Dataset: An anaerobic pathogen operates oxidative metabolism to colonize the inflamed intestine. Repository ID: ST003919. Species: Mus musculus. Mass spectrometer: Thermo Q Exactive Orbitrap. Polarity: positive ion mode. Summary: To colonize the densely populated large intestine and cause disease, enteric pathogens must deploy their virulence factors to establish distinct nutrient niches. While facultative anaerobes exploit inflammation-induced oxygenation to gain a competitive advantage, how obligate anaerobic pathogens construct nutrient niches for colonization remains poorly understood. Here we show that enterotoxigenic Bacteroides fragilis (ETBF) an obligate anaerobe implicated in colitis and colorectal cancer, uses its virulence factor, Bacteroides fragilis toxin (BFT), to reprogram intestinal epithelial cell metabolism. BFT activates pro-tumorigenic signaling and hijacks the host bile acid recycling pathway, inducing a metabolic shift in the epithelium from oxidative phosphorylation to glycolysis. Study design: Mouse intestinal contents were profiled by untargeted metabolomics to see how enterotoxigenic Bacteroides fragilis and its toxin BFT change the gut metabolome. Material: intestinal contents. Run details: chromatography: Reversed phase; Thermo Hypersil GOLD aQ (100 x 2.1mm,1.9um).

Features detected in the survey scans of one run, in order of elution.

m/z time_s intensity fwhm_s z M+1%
650.850 60 1.7e6 3 1 11
718.838 60 1.2e6 2 - -
275.038 60 1.1e6 3 - -
185.069 60 1.0e6 4 - -
395.039 60 9.0e5 3 - -
411.013 60 8.4e5 3 - -
362.926 60 4.8e6 3 1 6
294.939 60 4.4e6 3 1 5
219.083 60 2.5e6 3 1 6
582.863 60 2.3e6 3 1 12
734.812 60 1.5e6 3 1 13
566.889 60 1.3e6 3 - -
802.799 60 1.2e6 2 - -
818.773 60 8.8e5 2 - -
634.876 60 7.9e5 3 - -
310.913 60 8.7e6 3 1 4
378.900 60 8.2e6 3 1 6
514.876 60 3.8e6 3 1 7
530.849 60 3.4e6 3 1 8
598.837 60 2.5e6 3 1 9
189.160 60 2.3e6 4 1 10
498.901 60 2.2e6 3 - -
546.823 60 1.8e6 2 - -
666.824 60 1.8e6 3 1 14
682.798 60 1.5e6 2 1 16
750.786 60 1.1e6 2 1 19
394.874 60 6.6e6 3 1 5
446.888 60 6.0e6 3 - -
462.862 60 5.5e6 3 1 7
174.938 60 5.4e6 3 - -
430.914 60 3.6e6 3 - -
478.836 60 2.8e6 3 - -
235.057 60 2.2e6 3 1 9
124.923 60 2.0e6 3 - -
614.811 60 1.6e6 3 - -
196.049 60 8.0e5 3 - -
494.810 60 7.8e5 3 - -
106.951 61 6.9e6 3 - -
326.887 61 6.4e6 3 1 5
274.873 61 4.9e6 3 - -
190.912 61 4.5e6 3 - -
197.101 61 4.1e6 4 1 8
156.150 61 4.0e6 2 1 10
213.075 61 3.4e6 3 1 7
410.848 61 2.8e6 3 1 6
342.861 61 2.3e6 3 - -
171.149 61 1.1e6 3 - -
218.043 61 1.1e6 3 - -
210.158 61 1.0e6 2 - -
276.872 61 9.8e5 3 - -
283.952 61 9.8e5 2 - -
267.978 61 9.3e5 2 - -
371.032 61 8.6e5 3 - -
284.137 61 8.2e5 3 - -
232.897 61 3.1e6 2 - -
216.923 61 2.1e6 2 - -
368.872 61 1.3e6 2 - -
436.859 61 1.2e6 2 - -
234.894 61 1.2e6 2 - -
452.833 61 1.2e6 2 - -
260.197 61 1.1e6 2 - -
384.846 61 1.1e6 2 - -
250.868 61 8.1e5 2 - -
300.884 61 7.9e5 2 - -
316.858 61 7.7e5 2 - -
370.231 61 4.1e6 1 - -
170.604 61 3.2e6 1 - -
112.896 61 2.7e6 2 - -
248.871 61 2.1e6 2 - -
288.228 61 1.8e6 2 1 15
96.922 61 1.7e6 2 - -
324.226 61 1.4e6 1 - -
264.845 61 1.3e6 2 - -
80.948 61 1.2e6 2 - -
321.935 61 9.6e5 2 - -
114.893 61 8.0e5 2 - -
122.071 61 1.4e6 2 - -
243.170 61 1.3e6 2 - -
215.965 61 1.2e6 2 - -
365.955 61 1.1e6 1 - -
285.968 61 1.1e6 2 - -
253.947 61 8.8e5 2 - -
199.991 61 8.8e5 2 - -
433.943 61 7.9e5 2 - -
190.098 61 7.9e5 2 - -
269.994 61 7.6e5 2 - -
229.980 62 3.4e6 2 - -
214.006 62 3.4e6 2 - -
134.019 62 2.5e6 2 - -
297.968 62 1.9e6 2 - -
281.994 62 1.6e6 2 - -
149.993 62 1.6e6 2 - -
313.942 62 1.2e6 1 - -
200.176 62 1.2e6 2 - -
245.954 62 1.2e6 1 - -
181.134 62 1.0e6 2 - -
201.934 62 9.3e5 2 - -
207.998 62 6.5e6 2 - -
185.960 62 2.9e6 2 - -
178.009 62 2.6e6 3 - -
193.983 62 2.0e6 3 - -
223.972 62 1.3e6 2 - -
187.144 62 8.5e5 2 - -
152.022 62 5.5e6 1 - -
169.986 62 4.2e6 2 - -
156.027 62 3.4e6 2 - -
249.037 62 2.5e6 2 - -
271.093 62 2.4e6 2 - -
185.032 62 2.1e6 1 - -
361.059 62 2.0e6 1 - -
144.618 62 1.5e6 2 - -
123.594 62 1.5e6 2 - -
133.060 62 1.5e6 2 - -
144.126 62 1.4e6 2 - -
171.017 62 1.4e6 1 - -
381.079 62 1.4e6 2 - -
74.096 62 1.2e6 1 - -
339.021 62 1.2e6 1 - -
377.033 62 1.2e6 1 - -
169.097 62 1.1e6 2 - -
347.044 62 1.1e6 1 - -
383.041 62 9.6e5 1 - -
363.018 62 9.0e5 1 - -
354.995 62 8.8e5 1 - -
221.042 62 8.8e5 1 - -
279.048 62 8.4e5 2 - -
314.075 62 8.0e5 2 - -
186.016 62 7.4e6 1 - -
214.059 62 6.2e6 1 - -
136.048 62 4.9e6 1 - -
198.085 62 4.7e6 1 - -
399.144 62 3.4e6 2 1 20
155.043 62 2.8e6 1 - -
233.063 62 2.8e6 2 - -
76.076 62 2.5e6 2 - -
169.059 62 2.4e6 1 - -
339.078 62 1.9e6 1 - -
163.978 62 1.9e6 2 - -
205.068 62 1.6e6 2 - -
317.039 62 1.6e6 1 - -
152.032 62 1.4e6 1 - -
132.113 62 1.4e6 2 - -
225.123 62 1.3e6 3 - -
145.097 62 1.3e6 2 - -
116.107 62 1.3e6 2 - -
188.035 62 1.2e6 2 - -
263.074 62 1.2e6 2 - -
156.077 62 1.1e6 2 - -
328.187 62 1.0e6 2 - -
225.146 62 8.8e5 2 - -
204.009 62 8.8e5 1 - -
203.150 63 6.2e6 2 1 9
274.187 63 4.2e6 2 1 11
329.218 63 3.4e6 2 - -
244.166 63 2.7e6 2 - -
289.151 63 2.1e6 2 - -
262.140 63 2.0e6 2 - -
365.105 63 2.0e6 3 - -
353.218 63 1.9e6 2 - -
338.220 63 1.9e6 2 - -
255.134 63 1.8e6 2 - -
76.039 63 1.8e6 2 - -
286.140 63 1.7e6 2 - -
527.159 63 1.6e6 3 - -
504.180 63 1.4e6 2 - -
74.060 63 1.3e6 2 - -
137.597 63 1.2e6 2 - -
173.123 63 1.1e6 1 - -
295.057 63 1.1e6 1 - -
194.650 63 1.1e6 2 - -
179.595 63 1.1e6 2 - -
303.166 63 1.0e6 2 - -
332.145 63 8.3e5 3 - -
345.078 63 8.1e5 2 - -
297.145 63 7.9e5 2 - -
436.156 63 7.8e5 2 - -
304.162 63 7.8e5 2 - -
159.077 63 8.1e6 2 1 7
133.061 63 4.8e6 2 - -
304.150 63 3.7e6 2 1 13
177.087 63 3.1e6 3 - -
106.050 63 2.6e6 2 - -
204.098 63 2.2e6 3 - -
259.140 63 1.9e6 3 - -
317.146 63 1.6e6 3 - -
180.087 63 1.4e6 3 - -
291.155 63 1.4e6 2 - -
98.060 63 1.3e6 2 - -
207.098 63 1.2e6 2 - -
188.116 63 1.2e6 4 - -
86.061 63 1.1e6 2 - -
275.135 63 1.1e6 2 - -
358.208 63 1.0e6 2 - -
253.130 63 9.9e5 2 - -
167.110 63 9.7e5 2 - -
358.197 63 8.8e5 2 - -
156.033 63 8.3e5 4 - -
115.063 63 6.2e6 2 - -
273.075 63 2.9e6 2 - -
264.119 63 2.9e6 3 - -
131.053 63 2.7e6 3 - -
188.067 63 2.0e6 2 - -
219.134 63 1.8e6 3 - -
129.066 63 1.7e6 3 - -
181.108 63 1.6e6 2 - -
252.108 63 1.5e6 4 - -
261.119 63 1.5e6 2 - -
234.109 63 1.5e6 2 - -
87.044 63 1.5e6 2 - -
374.240 63 1.3e6 2 - -
187.624 63 1.2e6 2 - -
213.123 63 1.1e6 2 - -
295.114 63 9.8e5 2 - -
305.146 63 9.5e5 7 - -
391.182 63 9.2e5 3 - -
405.173 63 9.1e5 2 - -
226.082 63 8.9e5 3 - -
272.172 63 8.6e5 3 - -
323.145 63 8.4e5 3 - -
180.616 63 8.1e5 3 - -
282.118 63 8.1e5 3 - -
325.161 63 7.8e5 3 - -
357.224 63 4.5e6 2 1 15
88.040 63 3.0e6 2 - -
317.218 63 3.0e6 2 - -
278.153 63 2.7e6 2 - -
482.198 63 2.5e6 2 1 23
360.224 63 2.1e6 2 - -
164.092 63 2.1e6 3 - -
254.114 63 2.0e6 2 - -
333.213 63 1.9e6 2 - -
377.167 63 1.7e6 3 - -
248.124 63 1.7e6 2 - -
228.122 63 1.6e6 2 - -
262.103 63 1.5e6 3 - -
116.034 63 1.4e6 2 - -
361.208 63 1.4e6 2 - -
252.144 63 1.2e6 4 - -
429.246 63 1.1e6 2 - -
74.024 63 1.1e6 2 - -
179.116 63 1.1e6 2 - -
273.156 63 1.0e6 3 - -
247.140 63 9.2e5 2 - -
74.071 63 8.9e5 2 - -
520.154 63 8.6e5 2 - -
201.098 63 8.2e5 4 - -
392.166 63 7.9e5 3 - -
287.135 64 3.3e6 2 - -
218.114 64 2.7e6 3 - -
159.113 64 2.7e6 2 - -
266.123 64 2.3e6 3 - -
88.076 64 2.1e6 2 - -
490.177 64 2.0e6 2 - -
198.097 64 1.9e6 4 - -
94.065 64 1.7e6 2 - -
652.229 64 1.4e6 2 - -
221.113 64 1.2e6 3 - -
113.071 64 1.2e6 3 - -
191.066 64 1.1e6 3 - -
127.050 64 1.1e6 2 - -
231.145 64 1.1e6 3 - -
117.102 64 1.0e6 2 - -
347.229 64 2.2e6 2 - -
174.118 64 2.0e6 2 - -
339.140 64 1.0e6 3 - -
243.145 64 9.3e5 3 - -
202.071 64 4.7e6 3 1 12
184.064 64 3.8e6 3 - -
335.064 64 3.8e6 3 - -
175.072 64 2.6e6 3 - -
310.113 64 1.9e6 4 - -
190.119 64 1.9e6 3 - -
303.203 64 1.8e6 2 - -
375.224 64 1.4e6 3 - -
244.129 64 1.4e6 4 - -
245.161 64 1.2e6 2 - -
297.123 64 1.2e6 2 - -
187.071 64 1.1e6 4 - -
127.068 64 1.1e6 2 - -
208.653 64 1.1e6 3 - -
236.113 64 1.0e6 4 - -
245.136 64 1.0e6 2 - -
260.053 64 9.7e5 4 - -
330.177 64 9.5e5 3 - -
194.085 64 8.8e5 3 - -
178.071 64 8.6e5 4 - -
445.241 64 7.8e5 4 - -
162.076 65 5.2e6 3 - -
173.042 65 4.8e6 3 - -
369.150 65 4.6e6 2 1 18
123.055 65 3.9e6 2 - -
205.118 65 3.5e6 4 1 15
321.129 65 2.2e6 4 - -
203.103 65 2.1e6 4 - -
70.065 65 2.0e6 2 - -
192.087 65 2.0e6 3 - -
235.093 65 1.9e6 4 - -
331.117 65 1.7e6 2 - -
335.156 65 1.7e6 3 - -
310.176 65 1.6e6 2 - -
360.150 65 1.4e6 4 - -
369.213 65 1.3e6 2 - -
280.103 65 1.0e6 3 - -
522.203 65 9.7e5 4 - -
152.105 65 9.4e5 3 - -
133.074 65 8.8e5 3 - -
210.097 65 8.6e5 4 - -
292.114 65 7.8e5 5 - -
228.108 65 7.7e5 4 - -
246.109 65 6.1e6 4 1 10
171.077 65 4.7e6 3 1 11
220.082 65 2.5e6 4 - -
174.113 65 2.2e6 3 - -
249.072 65 1.9e6 4 - -
245.113 65 1.7e6 5 - -
172.072 65 1.7e6 3 - -
145.109 65 1.6e6 2 - -
249.108 65 1.5e6 6 - -
144.066 65 1.1e6 3 - -
239.139 65 1.1e6 3 - -
191.078 65 1.0e6 3 - -
288.108 65 9.6e5 4 - -
382.182 65 8.4e5 2 - -
258.097 65 7.9e5 3 - -
160.097 65 5.6e6 4 1 7
140.071 65 4.3e6 1 1 14
117.074 65 4.0e6 3 - -
143.082 65 3.8e6 3 - -
301.151 65 3.0e6 5 - -
198.087 65 2.1e6 4 - -
359.156 65 2.0e6 4 - -
516.193 65 9.5e5 2 - -
222.097 65 4.7e6 4 - -
320.145 65 4.3e6 3 1 15
191.103 65 3.3e6 4 - -
238.155 65 1.1e6 3 - -
197.056 65 9.3e5 4 - -
306.159 65 9.0e5 2 - -
357.152 66 3.6e6 2 1 14
190.144 66 2.2e6 2 - -
186.076 66 1.8e6 3 - -
217.118 66 1.6e6 3 - -
242.102 66 1.1e6 3 - -
168.087 66 1.1e6 3 - -
294.181 66 1.0e6 2 - -
200.103 66 8.7e5 3 - -
287.124 66 8.2e5 5 - -
113.000 66 7.9e5 4 - -
140.071 66 7.9e6 2 1 8
162.113 66 7.5e6 3 1 9
238.038 66 5.9e6 4 1 10
263.087 66 3.6e6 4 1 10
487.178 66 3.1e6 2 1 19
191.049 66 2.0e6 3 - -
72.081 66 1.6e6 2 - -
228.098 66 1.3e6 8 - -
173.092 66 1.1e6 5 - -
329.157 66 1.1e6 3 - -
224.113 66 8.1e5 3 - -
314.109 66 5.6e6 3 1 13
138.055 66 4.3e6 3 1 7
175.108 66 3.3e6 3 - -
201.087 66 2.2e6 3 - -
140.082 66 2.1e6 2 - -
260.124 66 1.3e6 7 - -
211.071 66 1.2e6 3 - -
288.119 66 8.1e5 6 - -
219.098 66 5.0e6 4 - -
216.098 66 3.3e6 4 - -
339.176 66 3.3e6 2 1 16
114.091 66 1.8e6 3 - -
301.143 66 1.2e6 2 - -
242.114 67 3.4e6 6 1 13
342.139 67 2.3e6 4 1 15
334.161 67 1.8e6 4 - -
222.054 67 1.2e6 3 - -
320.109 67 1.1e6 5 - -
83.050 67 1.0e6 2 - -
119.083 67 1.0e6 2 - -
445.168 67 8.5e5 2 - -
188.121 67 8.0e5 2 - -
202.629 67 7.8e5 3 - -
205.082 67 3.2e6 6 - -
170.092 67 2.1e6 3 - -
255.145 67 1.7e6 2 - -
206.165 67 1.3e6 2 - -
317.109 67 1.0e6 6 - -
298.103 67 8.7e5 2 - -
321.112 67 7.9e5 4 - -
274.140 67 7.6e5 6 - -
102.063 67 2.5e6 2 - -
263.124 67 2.4e6 4 1 14
204.033 67 1.8e6 3 - -
242.096 67 1.1e6 4 - -
378.114 67 1.1e6 4 - -
192.118 67 3.3e6 2 2 16
286.140 67 2.3e6 4 1 16
116.107 67 1.2e6 3 - -
172.108 67 1.1e6 4 - -
204.102 67 9.2e5 2 - -
